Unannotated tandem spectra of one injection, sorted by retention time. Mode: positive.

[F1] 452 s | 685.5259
89.063 (22), 99.121 (5), 113.136 (4), 133.089 (43), 177.116 (22), 183.216 (7), 337.107 (4), 355.289 (8), 385.185 (4), 389.185 (8), 445.180 (5), 445.243 (100), 446.244 (20), 447.257 (5), 619.447 (11), 651.325 (5), 682.462 (9), 683.342 (6), 683.434 (15), 683.931 (7)

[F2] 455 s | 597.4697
89.062 (16), 127.152 (3), 133.088 (19), 177.114 (14), 183.216 (4), 221.143 (3), 261.110 (4), 375.151 (22), 376.152 (3), 384.756 (3), 407.068 (3), 473.223 (15), 474.229 (4), 579.582 (3), 594.373 (3), 595.181 (3), 595.265 (100), 595.357 (4)

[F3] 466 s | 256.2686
88.078 (12), 102.094 (7), 116.108 (4), 256.270 (100)

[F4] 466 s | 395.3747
89.062 (20), 97.109 (18), 109.102 (23), 119.088 (35), 133.108 (24), 145.104 (87), 149.065 (19), 157.106 (42), 159.120 (100), 185.136 (20), 199.152 (25), 215.026 (25), 395.378 (52)

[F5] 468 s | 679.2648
337.111 (48), 338.114 (13), 339.115 (2), 365.143 (100), 366.148 (21), 367.147 (2), 677.497 (87)

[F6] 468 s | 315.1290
105.036 (32), 106.038 (2), 149.063 (100), 150.068 (14)

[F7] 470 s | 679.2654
337.112 (49), 338.114 (11), 365.143 (100), 366.146 (21), 367.149 (3), 677.494 (60)

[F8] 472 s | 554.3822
337.107 (3), 551.368 (5), 551.643 (2), 551.849 (2), 554.383 (100)

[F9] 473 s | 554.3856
133.090 (2), 551.367 (6), 551.873 (5), 554.382 (100)

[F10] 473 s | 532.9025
175.138 (4), 531.398 (100)

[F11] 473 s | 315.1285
105.036 (37), 106.042 (3), 149.063 (100), 150.067 (11)

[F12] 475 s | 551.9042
549.386 (100), 550.385 (22)

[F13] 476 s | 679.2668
337.112 (58), 338.115 (12), 365.143 (100), 366.146 (24), 367.147 (4), 677.495 (25)

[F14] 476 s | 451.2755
449.311 (100), 451.277 (15)

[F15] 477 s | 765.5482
337.114 (8), 449.313 (27), 450.313 (9), 451.275 (18), 452.276 (4), 763.470 (2), 765.549 (100)

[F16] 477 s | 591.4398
337.115 (5), 393.357 (3), 411.372 (100), 412.373 (36), 413.377 (4), 429.378 (5), 589.312 (3), 589.441 (91)

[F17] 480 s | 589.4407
165.095 (1), 317.177 (1), 337.115 (1), 411.369 (18), 412.373 (4), 558.023 (2), 589.441 (100)

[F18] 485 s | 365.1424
243.108 (4), 365.142 (100)

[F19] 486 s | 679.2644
337.110 (42), 338.112 (8), 365.142 (100), 366.146 (22), 367.151 (2), 677.494 (16)

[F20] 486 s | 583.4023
89.061 (2), 133.087 (1), 255.153 (1), 389.257 (2), 483.380 (2), 558.027 (3), 580.389 (2), 581.296 (2), 581.359 (2), 583.404 (100)

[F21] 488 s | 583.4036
117.095 (2), 337.107 (2), 447.297 (2), 558.018 (3), 580.380 (2), 581.021 (2), 581.297 (2), 581.398 (2), 583.403 (100)

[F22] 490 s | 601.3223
159.020 (1), 177.031 (2), 179.070 (10), 180.074 (1), 197.084 (2), 213.033 (1), 259.038 (14), 315.102 (34), 316.106 (4), 371.130 (1), 397.112 (2), 427.197 (2), 443.187 (4), 444.189 (1), 445.204 (2), 471.183 (8), 472.187 (3), 489.195 (1), 499.253 (10), 500.259 (3), 501.265 (5), 527.247 (15), 528.251 (4), 545.258 (15), 546.260 (4), 547.270 (1), 599.421 (1), 601.322 (100)

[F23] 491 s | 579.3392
152.998 (6), 162.982 (6), 180.992 (39), 188.998 (2), 199.004 (9), 216.993 (7), 219.008 (9), 235.003 (31), 236.009 (3), 237.056 (7), 244.988 (17), 262.999 (100), 264.003 (10), 275.074 (4), 281.011 (4), 291.069 (3), 293.119 (3), 319.063 (15), 337.074 (3), 347.134 (2), 375.125 (6), 393.135 (7), 449.200 (9)

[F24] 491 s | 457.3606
127.040 (6), 149.062 (4), 199.027 (15), 217.041 (4), 421.356 (3), 455.363 (4), 457.358 (100)

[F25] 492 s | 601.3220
177.033 (2), 179.071 (12), 197.081 (1), 213.032 (1), 259.038 (15), 260.043 (1), 315.102 (38), 316.105 (5), 369.113 (1), 371.129 (2), 397.107 (1), 415.118 (1), 425.178 (1), 427.193 (1), 443.189 (4), 445.202 (1), 471.184 (10), 472.187 (2), 489.195 (1), 499.252 (10), 500.256 (3), 501.267 (5), 502.274 (1), 527.248 (15), 528.253 (3), 545.258 (15), 546.262 (4), 601.322 (100)

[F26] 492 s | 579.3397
152.997 (7), 162.981 (6), 180.993 (43), 181.998 (2), 191.014 (3), 199.003 (9), 216.991 (7), 219.009 (10), 235.004 (29), 236.009 (2), 237.056 (7), 244.989 (20), 262.999 (100), 264.002 (9), 265.006 (2), 275.073 (2), 281.010 (5), 291.068 (4), 293.120 (3), 319.063 (14), 320.065 (2), 337.075 (3), 375.128 (5), 393.135 (5), 449.201 (7)

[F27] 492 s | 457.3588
125.023 (4), 127.042 (8), 149.062 (7), 153.018 (5), 171.032 (7), 199.028 (19), 217.037 (4), 457.359 (100)

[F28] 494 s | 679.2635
101.075 (3), 337.025 (2), 337.109 (44), 338.114 (11), 365.142 (100), 366.145 (23), 393.093 (4), 525.190 (3), 581.249 (10), 582.262 (3), 637.313 (8), 638.320 (3)

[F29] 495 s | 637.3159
147.118 (7), 239.050 (4), 295.115 (2), 337.030 (26), 338.033 (3), 393.093 (40), 394.095 (7), 469.127 (6), 525.189 (35), 526.192 (9), 581.253 (100), 582.256 (31), 583.260 (6), 637.317 (37)

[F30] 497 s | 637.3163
147.118 (6), 239.051 (4), 295.114 (2), 337.029 (25), 338.031 (3), 393.093 (39), 394.096 (6), 469.124 (4), 525.191 (28), 526.193 (9), 581.252 (100), 582.256 (31), 583.259 (6), 637.316 (36)

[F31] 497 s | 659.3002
136.063 (4), 365.144 (4), 601.326 (4), 657.430 (4), 657.472 (12), 659.300 (100)

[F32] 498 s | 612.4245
149.056 (2), 179.070 (2), 283.265 (3), 315.099 (3), 337.109 (2), 561.250 (2), 609.344 (3), 612.423 (100)

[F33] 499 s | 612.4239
117.095 (2), 167.068 (2), 259.035 (2), 269.140 (2), 315.105 (3), 331.096 (2), 389.174 (2), 389.254 (1), 561.258 (2), 591.412 (2), 609.337 (2), 609.493 (1), 610.347 (2), 610.425 (2), 612.424 (100)

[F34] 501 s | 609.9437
149.067 (82), 447.298 (100), 608.424 (81)

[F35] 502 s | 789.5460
309.282 (2), 310.284 (2), 337.107 (3), 365.143 (1), 475.322 (2), 787.527 (1), 789.547 (100)

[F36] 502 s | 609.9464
209.052 (100), 337.118 (97), 607.394 (97)

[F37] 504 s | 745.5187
337.109 (3), 743.434 (1), 743.522 (1), 745.519 (100)

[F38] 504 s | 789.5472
337.110 (8), 445.236 (4), 475.328 (4), 789.546 (100)

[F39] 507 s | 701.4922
337.105 (3), 365.144 (2), 698.458 (2), 699.497 (2), 701.492 (100)

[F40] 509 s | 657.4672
136.063 (2), 337.107 (3), 339.114 (3), 611.417 (2), 611.917 (3), 657.466 (100)

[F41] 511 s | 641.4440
149.063 (2), 325.207 (5), 326.208 (3), 337.109 (5), 338.112 (2), 389.256 (2), 447.302 (2), 639.398 (2), 639.915 (2), 641.446 (100)

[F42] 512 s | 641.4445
117.090 (2), 325.202 (7), 331.200 (1), 337.110 (4), 447.305 (1), 639.416 (1), 641.444 (100)

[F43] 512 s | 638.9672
175.138 (48), 309.283 (88), 325.203 (100), 337.108 (69), 637.345 (31)

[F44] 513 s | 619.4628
269.940 (3), 287.953 (4), 289.946 (4), 290.931 (3), 291.941 (3), 311.953 (3), 329.962 (3), 331.958 (9), 333.953 (4), 349.967 (3), 351.965 (8), 353.960 (4), 373.970 (4), 391.979 (3), 393.975 (19), 395.972 (4), 413.982 (12), 415.978 (14), 455.995 (19), 457.991 (4), 476.001 (23), 477.996 (37), 478.992 (3), 540.014 (100), 541.015 (8), 558.024 (34), 559.027 (4), 602.036 (3)

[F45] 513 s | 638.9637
117.093 (33), 233.176 (23), 309.283 (24), 325.203 (100), 337.112 (48), 338.124 (22), 389.253 (31), 447.306 (41), 563.376 (25)

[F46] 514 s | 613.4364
317.170 (6), 337.108 (4), 610.408 (3), 611.352 (3), 611.412 (23), 611.908 (8), 613.439 (100)

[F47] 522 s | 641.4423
283.258 (4), 325.203 (11), 337.107 (11), 639.414 (5), 641.442 (100)

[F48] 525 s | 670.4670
117.093 (1), 186.131 (2), 337.109 (2), 365.135 (1), 389.255 (1), 505.352 (1), 667.382 (1), 667.421 (2), 668.393 (1), 668.425 (1), 670.466 (100)

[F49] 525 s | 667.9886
157.102 (58), 365.149 (66), 389.257 (92), 447.306 (100), 505.341 (75), 665.459 (74)

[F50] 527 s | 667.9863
117.091 (60), 157.126 (48), 233.179 (65), 331.211 (100), 337.109 (62), 365.144 (49), 389.257 (75), 447.300 (97), 505.332 (54), 665.460 (49)

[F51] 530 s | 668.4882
115.079 (72), 117.092 (100), 331.213 (81), 337.109 (69), 389.251 (68), 407.207 (55), 447.302 (61), 505.335 (50), 621.428 (53)

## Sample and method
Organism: Homo sapiens
Instrument: maXis
Preparation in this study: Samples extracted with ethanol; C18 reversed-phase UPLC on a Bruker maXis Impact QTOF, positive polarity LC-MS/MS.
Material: skin swab
Method: C18 RP-UPLC maXis Impact positive mode
Clinical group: healthy late preterm infant
